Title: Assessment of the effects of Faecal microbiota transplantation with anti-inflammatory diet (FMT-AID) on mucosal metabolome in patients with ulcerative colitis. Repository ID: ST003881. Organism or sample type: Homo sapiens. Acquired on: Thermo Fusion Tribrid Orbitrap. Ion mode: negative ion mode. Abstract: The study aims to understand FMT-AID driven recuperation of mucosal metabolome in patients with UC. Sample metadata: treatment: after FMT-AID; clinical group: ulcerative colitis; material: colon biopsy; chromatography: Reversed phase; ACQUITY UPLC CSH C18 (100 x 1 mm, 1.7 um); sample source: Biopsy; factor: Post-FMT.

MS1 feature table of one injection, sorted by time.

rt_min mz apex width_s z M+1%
8.58 211.0976 5.2e4 10 - -
8.58 367.2131 3.9e4 9 - -
8.58 610.2564 2.6e4 10 - -
8.58 255.0878 2.4e4 9 - -
8.58 306.0770 1.8e4 97 - -
8.58 295.1191 1.3e4 21 - -
8.58 136.9644 1.3e4 175 - -
8.61 182.0458 5.2e4 10 - -
8.61 255.1239 2.2e4 50 - -
8.61 647.3090 1.5e4 10 - -
8.61 127.0400 1.3e4 42 - -
8.64 635.8148 5.1e4 7 2 58
8.64 177.0556 4.2e4 9 - -
8.64 243.0431 3.6e4 7 - -
8.64 275.1503 3.2e4 10 - -
8.64 112.9876 2.2e4 14 - -
8.64 289.1661 2.1e4 7 - -
8.64 286.0947 1.1e4 9 - -
8.64 170.9442 1.1e4 59 - -
8.67 199.0976 8.8e4 12 - -
8.67 185.0819 4.9e4 76 - -
8.67 231.1603 4.3e4 9 - -
8.67 452.1504 3.1e4 17 - -
8.67 148.9389 2.2e4 241 - -
8.67 453.6830 1.8e4 24 - -
8.67 112.9832 1.4e4 175 - -
8.67 256.0288 1.3e4 85 - -
8.67 122.9755 1.2e4 64 - -
8.67 181.0869 1.2e4 49 - -
8.67 223.0612 1.0e4 7 - -
8.67 167.0349 1.0e4 63 - -
8.69 360.2397 6.7e4 10 - -
8.69 179.0560 1.9e4 186 - -
8.69 91.0052 1.1e4 19 - -
8.72 277.1084 9.1e4 10 1 15
8.72 222.0021 5.4e4 26 - -
8.72 194.9242 4.3e4 257 - -
8.72 155.0713 2.6e4 21 - -
8.72 203.1077 1.8e4 10 - -
8.72 479.2044 1.7e4 7 - -
8.72 281.1034 1.7e4 14 - -
8.72 262.9120 1.7e4 239 - -
8.72 438.9795 1.5e4 54 - -
8.75 362.2190 5.6e4 7 - -
8.75 222.0772 4.7e4 49 - -
8.75 223.0284 2.7e4 10 - -
8.75 407.2082 2.5e4 9 - -
8.75 239.0924 2.2e4 12 - -
8.75 257.0492 2.0e4 73 - -
8.75 183.0298 1.5e4 156 - -
8.75 217.1446 1.5e4 14 - -
8.75 93.0345 1.4e4 33 - -
8.75 116.0716 1.2e4 92 - -
8.75 188.9028 1.2e4 49 - -
8.75 265.9509 1.1e4 64 - -
8.75 514.8941 1.0e4 62 - -
8.78 471.2121 1.5e5 5 - -
8.78 444.1931 1.4e5 7 - -
8.78 540.1682 8.4e4 5 - -
8.78 152.0352 8.1e4 10 - -
8.78 283.1190 4.0e4 7 - -
8.78 227.0901 3.7e4 7 - -
8.78 345.1559 3.4e4 7 - -
8.78 216.8538 2.6e4 264 - -
8.78 343.2130 2.3e4 38 - -
8.78 205.0119 2.0e4 31 - -
8.78 191.9188 2.0e4 118 - -
8.78 329.1146 1.3e4 9 - -
8.78 170.0458 1.2e4 40 - -
8.81 316.9482 9.7e4 225 - -
8.81 258.1713 9.0e4 7 - -
8.81 178.0509 4.7e4 12 - -
8.81 389.1823 2.1e4 9 - -
8.81 134.0610 1.9e4 14 - -
8.81 273.1347 1.7e4 26 - -
8.81 279.1241 1.6e4 23 - -
8.81 312.9929 1.3e4 82 - -
8.81 243.0625 1.1e4 47 - -
8.81 209.9190 1.0e4 35 - -
8.84 313.1198 8.3e4 9 - -
8.84 238.9318 3.4e4 87 - -
8.84 306.9195 3.0e4 87 - -
8.84 452.9235 2.7e4 76 - -
8.84 197.8079 1.9e4 62 - -
8.84 207.0299 1.6e4 49 - -
8.84 520.9111 1.5e4 71 - -
8.84 195.8108 1.3e4 28 - -
8.84 357.1924 1.1e4 19 - -
8.87 248.9606 1.7e5 231 - -
8.87 171.1026 1.0e5 12 - -
8.87 223.0953 6.9e4 7 - -
8.87 364.1255 4.8e4 194 - -
8.87 253.1448 4.7e4 9 - -
8.87 289.1562 2.0e4 7 - -
8.87 267.1243 1.5e4 59 - -
8.87 374.9070 1.5e4 82 - -
8.87 409.2242 1.4e4 10 - -
8.87 167.0712 1.2e4 55 - -
8.87 159.9468 1.2e4 55 - -
8.87 308.9165 1.1e4 23 - -
8.87 387.1151 1.1e4 21 - -
8.90 192.9288 1.2e5 257 - -
8.90 293.1609 1.1e5 12 - -
8.90 215.9218 7.1e4 62 - -
8.90 146.9232 6.2e4 42 - -
8.90 260.9165 4.2e4 199 - -
8.90 384.9359 4.0e4 87 - -
8.90 257.1663 3.9e4 12 - -
8.90 244.0020 3.8e4 7 - -
8.90 102.9334 2.5e4 193 - -
8.90 185.9112 2.4e4 64 - -
8.90 333.9386 1.7e4 95 - -
8.90 387.2394 1.3e4 7 - -
8.90 398.8872 1.3e4 38 - -
8.90 464.8792 1.1e4 47 - -
8.93 140.9860 8.1e4 220 - -
8.93 213.1132 7.1e4 17 - -
8.93 583.2574 7.1e4 5 - -
8.93 185.1183 5.3e4 10 - -
8.93 265.1085 4.6e4 9 - -
8.93 328.9041 4.1e4 95 - -
8.93 247.0978 2.4e4 12 - -
8.93 379.1882 2.3e4 19 - -
8.93 237.0770 1.9e4 10 - -
8.93 281.1397 1.4e4 28 - -
8.93 172.9579 1.3e4 217 - -
8.93 195.1026 1.3e4 7 - -
8.93 182.9000 1.2e4 69 - -
8.96 208.9215 3.6e4 71 - -
8.96 708.1904 3.0e4 14 - -
8.96 403.1979 2.4e4 7 - -
8.96 396.8916 2.4e4 80 - -
8.96 345.2288 2.1e4 33 - -
8.96 289.1659 2.0e4 7 - -
8.96 355.1767 1.4e4 9 - -
8.96 112.9878 1.4e4 19 - -
8.96 197.0203 1.3e4 7 - -
8.98 223.0977 1.8e5 9 1 13
8.98 129.0557 1.4e5 159 1 6
8.98 299.0313 1.2e5 19 1 13
8.98 411.2397 1.9e4 33 - -
8.98 339.1818 1.5e4 16 - -
8.98 239.0929 1.3e4 12 - -
8.98 478.2945 1.1e4 54 - -
9.01 329.1908 1.8e5 7 1 17
9.01 407.2081 7.9e4 5 - -
9.01 259.1818 7.2e4 9 - -
9.01 309.1707 4.8e4 9 - -
9.01 381.2037 3.7e4 9 - -
9.01 257.1397 2.9e4 40 - -
9.01 291.1716 2.9e4 7 - -
9.01 750.3519 2.6e4 10 - -
9.01 148.9187 2.4e4 231 - -
9.01 302.1976 2.3e4 12 - -
9.01 188.9863 2.2e4 89 - -
9.01 303.1718 1.8e4 9 - -
9.01 330.8996 1.6e4 201 - -
9.01 196.0615 1.6e4 16 - -
9.01 153.0556 1.0e4 28 - -
9.01 401.9260 1.0e4 57 - -
9.04 183.1026 4.8e4 10 - -
9.04 663.3186 3.6e4 7 - -
9.04 197.1183 1.7e4 24 - -
9.04 335.1981 1.7e4 9 - -
9.04 259.1189 1.7e4 12 - -
9.04 362.9414 1.3e4 219 - -
9.04 301.2024 1.3e4 16 - -
9.07 154.9904 1.5e5 9 - -
9.07 240.0515 1.4e5 14 - -
9.07 395.1829 1.1e5 5 - -
9.07 450.2075 5.0e4 7 - -
9.07 287.1504 4.9e4 9 - -
9.07 156.9875 4.5e4 7 - -
9.07 541.2665 3.8e4 12 - -
9.07 225.1133 3.7e4 14 - -
9.07 287.0696 2.9e4 7 - -
9.07 227.0904 2.1e4 16 - -
9.07 369.1749 1.5e4 36 - -
9.07 197.0431 1.3e4 40 - -
9.10 253.1084 1.8e5 9 - -
9.10 272.1870 1.3e5 7 - -
9.10 209.0820 4.6e4 12 - -
9.10 166.0509 2.6e4 10 - -
9.10 309.1750 2.3e4 28 - -
9.10 261.1136 2.2e4 17 - -
9.10 341.1147 1.6e4 9 - -
9.10 91.0050 1.4e4 16 - -
9.10 383.2081 1.1e4 17 - -
9.10 413.2553 1.0e4 9 - -
9.13 179.0713 1.8e5 9 - -
9.13 215.0514 7.1e4 9 - -
9.13 381.2288 5.9e4 12 1 19
9.13 417.2137 5.8e4 7 - -
9.13 283.1554 4.5e4 16 - -
9.13 115.9226 4.2e4 24 - -
9.13 359.0350 1.6e4 71 - -
9.13 195.0663 1.3e4 66 - -
9.13 394.1760 1.0e4 17 - -
9.13 284.8779 1.0e4 24 - -
9.16 819.3841 5.5e4 9 1 48
